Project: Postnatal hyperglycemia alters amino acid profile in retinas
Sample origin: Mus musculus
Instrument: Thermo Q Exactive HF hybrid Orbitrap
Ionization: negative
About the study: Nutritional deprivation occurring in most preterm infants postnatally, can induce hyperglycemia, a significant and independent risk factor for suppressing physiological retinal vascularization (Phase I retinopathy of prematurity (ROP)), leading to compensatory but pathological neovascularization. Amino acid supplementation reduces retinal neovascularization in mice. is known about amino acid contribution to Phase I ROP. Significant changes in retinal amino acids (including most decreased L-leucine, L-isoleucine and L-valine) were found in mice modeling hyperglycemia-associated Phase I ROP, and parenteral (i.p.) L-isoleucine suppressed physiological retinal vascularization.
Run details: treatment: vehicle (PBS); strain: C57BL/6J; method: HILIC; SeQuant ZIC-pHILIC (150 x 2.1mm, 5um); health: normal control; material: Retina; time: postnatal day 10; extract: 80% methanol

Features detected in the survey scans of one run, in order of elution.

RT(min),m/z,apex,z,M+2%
5.28,94.996,1.7e4,-,-
5.31,147.066,1.2e5,-,-
5.31,106.020,6.3e4,-,-
5.31,228.070,4.7e4,-,-
5.31,184.062,4.6e4,-,-
5.31,135.030,3.4e4,-,-
5.31,249.049,3.4e4,-,-
5.31,107.015,2.3e4,-,-
5.31,179.057,2.0e4,-,-
5.31,289.042,2.0e4,-,-
5.31,119.035,1.8e4,-,-
5.41,121.028,3.0e4,-,-
5.41,158.027,2.6e4,-,-
5.41,210.043,1.7e4,-,-
5.48,250.000,6.3e4,-,-
5.48,311.974,4.0e4,-,-
5.48,135.030,2.7e4,-,-
5.50,339.983,9.3e4,-,-
5.50,206.010,8.7e4,-,-
5.50,229.144,5.1e4,-,-
5.50,271.982,3.2e4,-,-
5.50,114.067,2.9e4,-,-
5.52,355.025,6.4e4,-,-
5.52,110.997,3.4e4,-,-
5.52,172.993,2.9e4,-,-
5.52,205.069,2.3e4,-,-
5.52,250.995,2.0e4,-,-
5.52,340.034,1.9e4,-,-
5.55,252.087,8.8e4,-,-
5.55,151.011,5.3e4,-,-
5.55,136.990,4.5e4,-,-
5.55,167.016,3.9e4,-,-
5.55,292.140,3.8e4,-,-
5.57,112.016,2.1e4,-,-
5.57,179.034,1.7e4,-,-
5.57,167.014,1.7e4,-,-
5.59,135.030,2.6e4,-,-
5.61,114.055,2.8e4,-,-
5.61,230.139,1.9e4,-,-
5.63,162.022,7.1e4,-,-
5.63,121.028,3.8e4,-,-
5.63,378.117,3.4e4,-,-
5.65,115.039,1.6e5,-,-
5.65,455.097,3.6e4,-,-
5.65,128.941,3.2e4,-,-
5.67,134.074,1.6e5,-,-
5.67,134.017,1.1e5,-,-
5.67,106.059,5.4e4,-,-
5.67,158.046,3.8e4,-,-
5.67,111.040,3.2e4,-,-
5.67,107.055,2.2e4,-,-
5.69,222.076,1.1e5,-,-
5.69,394.036,3.9e4,-,-
5.69,185.082,3.3e4,-,-
5.69,372.053,2.2e4,-,-
5.71,192.033,6.3e4,-,-
5.71,519.184,1.7e4,-,-
5.74,489.174,3.1e4,-,-
5.74,111.008,2.8e4,-,-
5.74,188.093,2.3e4,-,-
5.74,94.963,1.8e4,-,-
5.74,107.056,1.8e4,-,-
5.76,147.066,1.3e5,1,-
5.76,187.062,4.0e4,-,-
5.76,266.010,2.8e4,-,-
5.76,136.046,1.9e4,-,-
5.79,106.020,4.1e4,-,-
5.79,504.221,3.0e4,-,-
5.79,217.119,2.3e4,-,-
5.81,106.060,5.2e4,-,-
5.81,477.177,4.9e4,1,-
5.81,176.038,3.6e4,-,-
5.81,220.039,3.4e4,-,-
5.81,327.106,2.8e4,-,-
5.81,322.047,2.8e4,-,-
5.81,637.160,2.4e4,-,-
5.81,133.040,2.2e4,-,-
5.81,133.015,2.0e4,-,-
5.81,222.854,1.9e4,-,-
5.81,94.996,1.9e4,-,-
5.81,156.028,1.9e4,-,-
5.83,332.061,8.6e4,-,-
5.83,540.176,7.6e4,-,-
5.83,577.151,4.4e4,1,-
5.83,436.195,3.4e4,-,-
5.83,223.075,2.9e4,-,-
5.83,203.049,2.4e4,-,-
5.83,487.125,2.2e4,-,-
5.83,364.066,2.1e4,-,-
5.83,348.013,1.9e4,-,-
5.83,599.132,1.7e4,-,-
5.85,267.087,7.4e4,-,-
5.85,443.135,2.5e4,-,-
5.85,200.001,1.9e4,-,-
5.85,639.151,1.8e4,-,-
5.88,266.011,3.3e4,-,-
5.88,131.070,3.2e4,-,-
5.88,312.095,2.4e4,-,-
5.88,151.983,2.3e4,-,-
5.88,346.015,2.0e4,-,-
5.88,208.028,1.9e4,-,-
5.88,478.113,1.7e4,-,-
5.90,487.206,2.6e4,-,-
5.90,104.016,2.1e4,-,-
5.90,499.159,2.0e4,-,-
5.92,155.045,7.3e4,-,-
5.92,400.112,3.0e4,-,-
5.92,266.167,2.9e4,-,-
5.92,151.006,2.5e4,-,-
5.94,187.062,3.5e4,-,-
5.94,191.029,2.4e4,-,-
5.94,119.035,2.0e4,-,-
5.97,223.075,3.1e4,-,-
5.97,237.054,1.7e4,-,-
5.99,134.074,1.5e5,-,-
5.99,134.019,8.9e4,-,-
5.99,220.107,4.4e4,-,-
5.99,218.160,3.9e4,-,-
5.99,121.028,3.1e4,-,-
5.99,421.091,2.0e4,-,-
5.99,448.040,1.9e4,-,-
6.01,218.046,3.7e4,-,-
6.01,106.021,3.1e4,-,-
6.01,161.008,2.8e4,-,-
6.03,309.112,1.3e5,1,-
6.03,189.003,1.0e5,-,-
6.03,134.018,9.6e4,-,-
6.03,146.081,5.8e4,-,-
6.03,378.072,5.6e4,-,-
6.03,507.182,3.5e4,-,-
6.03,134.007,3.4e4,-,-
6.03,133.015,3.4e4,-,-
6.03,259.958,1.7e4,-,-
6.05,391.104,7.6e4,1,-
6.05,117.018,6.9e4,-,-
6.05,155.001,5.2e4,-,-
6.05,195.032,4.0e4,-,-
6.05,160.062,4.0e4,-,-
6.05,219.100,1.9e4,-,-
6.05,185.012,1.7e4,-,-
6.07,105.045,9.9e4,-,-
6.07,134.035,9.2e4,-,-
6.07,71.013,5.3e4,-,-
6.07,158.046,4.8e4,-,-
6.07,106.020,4.7e4,-,-
6.07,185.082,2.9e4,-,-
6.07,135.030,2.8e4,-,-
6.07,188.093,2.8e4,-,-
6.07,173.046,2.3e4,-,-
6.07,143.035,2.1e4,-,-
6.09,187.062,4.3e4,-,-
6.09,210.985,1.8e4,-,-
6.11,281.099,6.9e4,-,-
6.11,236.092,2.4e4,-,-
6.11,459.196,2.3e4,-,-
6.11,222.853,1.7e4,-,-
6.13,240.085,1.7e5,1,-
6.13,343.118,5.1e4,-,-
6.13,144.029,2.3e4,-,-
6.16,262.067,6.8e4,-,-
6.16,322.077,2.7e4,-,-
6.18,133.051,1.6e5,-,-
6.18,185.082,2.2e4,-,-
6.18,173.046,1.7e4,-,-
6.20,137.034,6.8e4,-,-
6.20,346.049,2.3e4,-,-
6.20,269.078,2.0e4,-,-
6.22,110.957,8.1e4,-,-
6.22,392.069,5.1e4,-,-
6.24,122.966,6.2e4,-,-
6.24,197.042,2.7e4,-,-
6.24,161.968,2.6e4,-,-
6.24,154.946,2.6e4,-,-
6.24,198.953,1.9e4,-,-
6.26,188.938,8.7e4,-,-
6.26,188.055,4.7e4,-,-
6.26,166.956,4.6e4,-,-
6.26,294.903,2.1e4,-,-
6.26,161.046,1.8e4,-,-
6.29,162.959,8.4e4,-,-
6.29,274.112,4.7e4,-,-
6.29,215.128,4.0e4,-,-
6.29,301.072,2.6e4,-,-
6.29,194.939,2.4e4,-,-
6.29,173.956,2.3e4,-,-
6.29,134.972,2.2e4,-,-
6.29,298.913,1.8e4,-,-
6.31,228.931,6.1e4,-,-
6.31,117.055,4.1e4,-,-
6.31,218.008,3.9e4,-,-
6.31,350.051,3.2e4,-,-
6.31,232.924,2.1e4,-,-
6.31,222.914,1.7e4,-,-
6.33,148.006,1.1e5,-,-
6.33,88.039,8.1e4,-,-
6.33,256.919,5.0e4,-,-
6.33,184.967,4.1e4,-,-
6.33,156.942,3.5e4,-,-
6.33,339.983,2.8e4,-,-
6.33,258.916,2.0e4,-,-
